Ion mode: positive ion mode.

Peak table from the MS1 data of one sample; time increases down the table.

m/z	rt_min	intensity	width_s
515.079	3.47	1.7e5	91
340.104	3.47	1.5e5	31
288.076	3.47	1.2e5	9
262.092	3.47	1.0e5	64
150.055	3.47	8.9e4	24
371.315	3.47	7.1e4	18
178.159	3.49	9.7e4	55
86.060	3.49	5.7e4	7
143.154	3.49	5.6e4	9
271.074	3.52	3.2e5	27
176.092	3.52	2.8e5	36
186.076	3.52	2.3e5	40
174.076	3.52	2.0e5	49
233.157	3.52	1.8e5	27
234.077	3.52	1.2e5	51
234.133	3.52	9.8e4	28
280.102	3.52	9.4e4	60
270.315	3.52	7.5e4	51
296.131	3.52	6.8e4	9
190.050	3.52	6.4e4	49
231.097	3.54	3.4e5	31
150.113	3.54	1.0e5	18
218.102	3.54	9.8e4	49
156.066	3.54	8.0e4	36
509.130	3.54	7.5e4	30
123.100	3.54	5.4e4	6
627.534	3.54	5.4e4	22
230.066	3.57	1.3e5	34
197.056	3.57	8.0e4	22
150.076	3.59	1.9e5	36
224.128	3.59	7.0e4	10
172.080	3.62	9.6e4	22
811.665	3.62	7.5e4	7
344.117	3.64	9.9e4	33
223.092	3.64	9.6e4	31
686.192	3.64	9.3e4	25
168.123	3.64	9.3e4	37
343.063	3.64	8.1e4	28
822.634	3.64	6.0e4	9
419.097	3.64	5.7e4	10
